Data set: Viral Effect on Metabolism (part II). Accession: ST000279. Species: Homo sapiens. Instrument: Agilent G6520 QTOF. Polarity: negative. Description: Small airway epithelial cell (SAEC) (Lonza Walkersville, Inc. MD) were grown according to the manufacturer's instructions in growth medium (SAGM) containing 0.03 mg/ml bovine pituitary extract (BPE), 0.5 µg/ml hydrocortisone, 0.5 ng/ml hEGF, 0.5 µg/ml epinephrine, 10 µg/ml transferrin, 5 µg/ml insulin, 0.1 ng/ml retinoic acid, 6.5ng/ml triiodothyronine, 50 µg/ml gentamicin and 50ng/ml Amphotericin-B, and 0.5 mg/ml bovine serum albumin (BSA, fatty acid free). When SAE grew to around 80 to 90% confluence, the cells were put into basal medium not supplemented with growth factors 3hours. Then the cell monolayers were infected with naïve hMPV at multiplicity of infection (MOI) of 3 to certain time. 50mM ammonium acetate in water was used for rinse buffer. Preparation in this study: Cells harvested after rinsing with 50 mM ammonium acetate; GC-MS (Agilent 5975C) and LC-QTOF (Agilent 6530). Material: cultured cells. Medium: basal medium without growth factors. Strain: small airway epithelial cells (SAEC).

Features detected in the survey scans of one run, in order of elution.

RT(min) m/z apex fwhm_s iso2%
28.22 429.263 1.2e3 56 -
28.23 272.086 1.2e3 6 -
28.25 420.251 1.7e3 20 -
28.25 215.037 1.5e3 16 -
28.25 477.314 1.4e3 8 -
28.25 633.393 1.2e3 25 -
28.27 248.055 1.6e3 28 -
28.27 441.113 1.3e3 19 -
28.27 593.337 1.2e3 28 -
28.28 307.013 2.0e3 18 -
28.30 491.303 1.3e3 21 -
28.30 488.288 1.3e3 18 -
28.30 621.358 1.3e3 48 -
28.32 443.090 1.6e3 30 -
28.32 289.120 1.5e3 26 -
28.32 392.239 1.5e3 18 -
28.32 137.938 1.2e3 85 -
28.33 295.180 1.4e3 42 -
28.33 457.287 1.4e3 24 -
28.33 356.999 1.4e3 18 -
28.35 277.059 1.9e3 60 -
28.35 307.017 1.8e3 14 -
28.35 539.318 1.3e3 12 -
28.35 366.155 1.2e3 10 -
28.37 490.293 1.4e3 8 -
28.37 235.108 1.4e3 34 -
28.38 377.190 1.7e3 23 -
28.38 565.328 1.6e3 124 -
28.38 590.351 1.3e3 21 -
28.38 515.295 1.2e3 18 -
28.42 388.135 1.6e3 152 -
28.42 366.108 1.5e3 18 -
28.42 443.094 1.4e3 6 -
28.43 173.079 1.3e3 107 -
28.43 430.248 1.3e3 11 -
28.43 297.153 1.2e3 23 -
28.43 555.202 1.2e3 62 -
28.45 157.034 1.6e3 175 -
28.45 337.234 1.6e3 48 -
28.45 210.920 1.5e3 79 -
28.47 349.191 1.2e3 11 -
28.47 310.907 1.2e3 13 -
28.48 474.281 1.7e3 22 -
28.48 460.303 1.7e3 13 -
28.48 295.181 1.2e3 11 -
28.50 444.258 1.4e3 46 -
28.52 287.223 1.3e3 11 -
28.52 624.393 1.2e3 24 -
28.53 295.186 1.4e3 8 -
28.55 472.264 1.2e3 11 -
28.57 419.263 1.5e3 9 -
28.58 183.007 1.2e3 21 -
28.60 255.023 1.8e3 9 -
28.60 441.107 1.3e3 40 -
28.62 307.013 1.8e3 4 -
28.63 215.039 1.6e3 46 -
28.65 254.073 1.6e3 32 -
28.65 194.987 1.5e3 59 -
28.65 276.106 1.2e3 50 -
28.67 392.241 1.2e3 17 -
28.70 460.295 1.5e3 24 -
28.70 415.262 1.3e3 15 -
28.70 444.264 1.2e3 9 -
28.70 450.303 1.2e3 7 -
28.72 268.155 1.3e3 23 -
28.72 234.925 1.3e3 12 -
28.73 420.253 1.5e3 11 -
28.75 457.290 1.4e3 13 -
28.75 267.035 1.3e3 30 -
28.75 635.366 1.2e3 35 -
28.75 538.323 1.2e3 48 -
28.77 474.279 1.7e3 42 -
28.77 590.346 1.2e3 19 -
28.78 419.239 1.4e3 6 -
28.78 356.995 1.4e3 137 -
28.80 366.108 1.5e3 8 -
28.80 450.297 1.4e3 33 -
28.80 445.281 1.3e3 21 -
28.80 420.246 1.3e3 14 -
28.80 494.971 1.2e3 32 -
28.82 289.118 1.4e3 9 -
28.83 365.233 2.1e3 35 -
28.85 405.226 1.2e3 75 -
28.87 462.283 2.0e3 17 -
28.87 450.305 1.3e3 12 -
28.87 316.065 1.2e3 48 -
28.87 430.252 1.2e3 22 -
28.90 306.153 1.4e3 76 -
28.90 287.224 1.3e3 12 -
28.92 460.302 1.6e3 12 -
28.92 339.198 1.2e3 7 -
28.92 490.294 1.2e3 9 -
28.93 637.367 1.2e3 37 -
28.93 367.080 1.2e3 16 -
28.95 377.193 1.5e3 14 -
28.95 268.154 1.3e3 102 -
28.95 388.131 1.2e3 8 -
28.97 297.154 1.6e3 39 -
28.97 234.052 1.2e3 22 -
28.97 276.225 1.2e3 22 -
28.97 624.398 1.2e3 19 -
28.98 307.014 2.0e3 32 -
28.98 276.051 1.4e3 77 -
28.98 339.190 1.2e3 10 -
29.00 457.294 1.2e3 9 -
29.02 392.242 1.2e3 8 -
29.03 286.914 1.3e3 61 -
29.05 443.091 1.6e3 47 -
29.05 347.207 1.6e3 4 -
29.07 263.105 2.2e3 51 -
29.08 439.112 1.4e3 55 -
29.08 289.119 1.4e3 11 -
29.08 287.223 1.2e3 34 -
29.12 423.096 1.5e3 98 -
29.12 157.036 1.2e3 7 -
29.13 315.252 1.2e3 30 -
29.15 263.101 2.2e3 13 -
29.15 592.333 1.7e3 31 -
29.15 460.294 1.5e3 11 -
29.15 428.266 1.3e3 47 -
29.18 309.082 1.3e3 14 -
29.20 248.053 1.6e3 35 -
29.20 420.245 1.5e3 27 -
29.20 366.154 1.3e3 17 -
29.20 419.249 1.3e3 14 -
29.22 277.060 1.7e3 9 -
29.22 590.344 1.4e3 10 -
29.22 521.302 1.2e3 10 -
29.22 445.274 1.2e3 14 -
29.22 624.392 1.2e3 20 -
29.23 261.061 1.9e3 6 -
29.23 254.075 1.7e3 38 -
29.23 443.090 1.6e3 49 -
29.23 633.389 1.3e3 49 -
29.27 489.299 1.9e3 61 -
29.27 234.051 1.2e3 16 -
29.28 366.054 1.7e3 115 -
29.28 625.390 1.4e3 73 -
29.30 446.277 1.8e3 7 -
29.30 210.921 1.6e3 8 -
29.32 341.029 2.0e3 143 -
29.33 254.073 1.4e3 6 -
29.33 490.288 1.2e3 6 -
29.33 265.296 1.2e3 9 -
29.35 258.923 1.7e3 96 -
29.35 115.078 1.5e3 168 -
29.35 178.047 1.4e3 139 -
29.35 285.261 1.2e3 34 -
29.37 157.086 1.3e3 34 -
29.37 273.028 1.2e3 21 -
29.38 460.295 1.5e3 36 -
29.38 339.197 1.3e3 18 -
29.38 244.986 1.2e3 6 -
29.40 289.119 1.5e3 18 -
29.42 583.349 1.3e3 8 -
29.43 307.011 1.8e3 8 -
29.43 590.352 1.4e3 16 -
29.43 430.253 1.3e3 22 -
29.43 295.179 1.3e3 19 -
29.43 490.305 1.2e3 11 -
29.45 365.238 1.8e3 28 -
29.47 248.054 1.8e3 36 -
29.47 446.271 1.5e3 23 -
29.47 210.922 1.5e3 28 -
29.47 213.186 1.2e3 62 -
29.48 623.373 1.3e3 9 -
29.48 415.153 1.2e3 25 -
29.52 415.261 1.2e3 25 -
29.55 446.278 1.7e3 7 -
29.55 331.995 1.2e3 38 -
29.58 255.025 2.3e3 149 -
29.58 307.016 2.2e3 36 -
29.58 208.937 1.4e3 168 -
29.58 477.305 1.2e3 37 -
29.60 215.040 1.8e3 16 -
29.60 377.194 1.7e3 18 -
29.60 297.153 1.6e3 58 -
29.62 417.266 1.8e3 34 -
29.62 315.252 1.3e3 15 -
29.63 287.102 1.9e3 73 -
29.63 339.200 1.2e3 4 -
29.63 309.007 1.2e3 15 -
29.63 210.972 1.2e3 36 -
29.65 583.349 1.5e3 9 -
29.65 491.300 1.2e3 9 -
29.67 194.987 1.7e3 39 -
29.67 423.097 1.4e3 97 -
29.67 392.234 1.2e3 14 -
29.68 592.331 1.4e3 94 -
29.70 277.056 1.7e3 20 -
29.70 372.112 1.6e3 34 -
29.72 289.120 2.0e3 10 -
29.72 377.189 1.7e3 62 -
29.72 276.049 1.4e3 32 -
29.75 234.051 1.5e3 60 -
29.75 295.070 1.2e3 6 -
29.77 463.289 2.1e3 33 -
29.77 195.037 2.0e3 16 -
29.78 341.029 2.0e3 20 -
29.78 183.009 1.4e3 60 -
